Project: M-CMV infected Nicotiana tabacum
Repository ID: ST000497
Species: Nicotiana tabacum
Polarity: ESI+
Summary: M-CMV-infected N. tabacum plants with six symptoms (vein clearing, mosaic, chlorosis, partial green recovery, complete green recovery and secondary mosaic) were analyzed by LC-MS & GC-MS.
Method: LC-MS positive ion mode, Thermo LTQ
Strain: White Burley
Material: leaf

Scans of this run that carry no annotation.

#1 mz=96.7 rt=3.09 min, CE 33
54.9 1
68.9 1
97.0 100

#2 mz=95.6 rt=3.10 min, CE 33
94.9 90
95.9 100

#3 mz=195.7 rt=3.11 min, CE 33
149.0 4
163.1 17
164.0 100
177.0 5
178.0 6
178.9 3
181.1 2
181.8 4

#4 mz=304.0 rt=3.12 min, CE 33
111.0 1
131.9 1
199.1 18
257.1 1
271.0 1
272.1 1
285.2 12
286.8 100

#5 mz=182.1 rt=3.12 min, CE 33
83.0 2
99.9 28
105.0 2
133.0 49
134.1 100
135.1 37
136.1 5
148.9 8
149.9 8
153.1 2
161.0 2
162.1 3
163.1 9
164.0 9
165.1 5
167.2 1
168.0 1
180.1 1
182.0 1

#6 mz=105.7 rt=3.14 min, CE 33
59.8 2
72.9 3
76.9 1
86.9 3
88.0 6
88.9 4
105.9 100

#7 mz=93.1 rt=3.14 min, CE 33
60.9 1
93.0 100

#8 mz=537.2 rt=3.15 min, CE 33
281.1 5
282.2 2
298.9 2
301.3 3
343.1 29
357.2 21
375.1 44
487.3 2
503.2 4
504.2 3
505.2 3
519.1 100
520.1 3

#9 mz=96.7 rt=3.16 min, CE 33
54.9 1
68.9 1
96.8 100

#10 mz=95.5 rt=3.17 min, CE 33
94.9 100
95.8 82

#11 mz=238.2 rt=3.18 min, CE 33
95.1 1
96.0 37
96.9 2
107.9 4
109.1 2
110.0 37
111.0 3
119.1 1
122.0 2
136.0 1
159.1 1
174.2 1
175.1 2
192.2 7
202.0 5
203.2 4
210.2 2
220.2 100
221.2 16

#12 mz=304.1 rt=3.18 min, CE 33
111.1 2
181.0 1
199.1 16
272.1 1
285.4 3
286.9 100

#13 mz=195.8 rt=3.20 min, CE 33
133.2 1
149.0 1
163.2 21
163.9 100
167.0 1
177.0 5
178.1 5
179.1 2
180.9 2
181.9 4

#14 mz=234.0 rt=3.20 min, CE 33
217.0 100

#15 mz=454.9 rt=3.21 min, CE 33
239.0 100

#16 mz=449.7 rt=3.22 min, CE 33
257.2 17
258.2 16
275.2 19
279.3 11
285.4 24
286.3 16
287.2 28
301.3 12
310.5 11
311.2 19
327.0 14
332.1 12
335.2 13
358.4 19
359.0 14
366.3 12
367.6 26
375.4 23
391.5 12
403.4 45
404.3 19
405.4 29
416.5 25
417.9 63
419.1 14
430.5 63
431.4 100
432.5 47

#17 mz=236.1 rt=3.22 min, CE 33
218.1 100
219.0 26

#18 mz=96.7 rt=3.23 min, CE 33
95.9 56
96.9 100

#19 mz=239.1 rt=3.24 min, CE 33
105.0 6
119.0 5
132.9 30
153.2 9
160.8 6
176.1 6
177.0 23
179.2 8
181.1 5
182.2 7
187.6 17
189.1 5
191.9 5
194.2 10
195.0 17
197.1 53
203.0 21
206.0 28
207.0 35
208.2 5
210.3 16
211.3 19
212.2 5
220.1 62
221.1 100
222.0 42
225.9 9
239.1 5

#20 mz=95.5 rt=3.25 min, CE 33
94.9 85
95.8 100

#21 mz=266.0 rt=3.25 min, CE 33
231.1 100

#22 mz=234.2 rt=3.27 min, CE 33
217.1 100

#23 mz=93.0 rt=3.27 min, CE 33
56.9 1
60.8 4
74.9 2
92.9 100

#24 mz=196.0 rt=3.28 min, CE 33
163.3 18
164.0 100
167.1 2
177.0 5
178.1 5
179.0 2
181.7 6

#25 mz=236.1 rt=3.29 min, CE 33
159.1 100
217.5 1
218.8 12

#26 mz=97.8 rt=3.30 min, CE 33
54.8 2
69.0 1
94.9 1
98.0 100

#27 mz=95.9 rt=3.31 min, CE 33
94.9 94
95.9 100

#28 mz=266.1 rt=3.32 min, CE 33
140.0 1
191.0 1
204.0 1
221.0 1
224.0 3
231.1 100
234.2 1
237.3 1
247.2 4
248.5 14
249.1 75
250.9 1

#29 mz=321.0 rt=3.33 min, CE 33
164.0 2
182.0 100
301.9 2
302.9 24
304.1 1

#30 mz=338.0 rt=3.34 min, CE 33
152.1 6
159.1 9
170.9 7
181.0 5
206.1 16
214.2 15
223.4 6
235.8 7
237.0 5
247.9 7
251.1 8
261.5 8
279.3 12
290.0 10
291.1 10
292.2 11
293.2 6
301.3 12
302.2 10
303.3 8
305.0 40
306.1 21
309.2 6
319.2 50
320.4 65
321.1 100
322.7 23
327.4 7
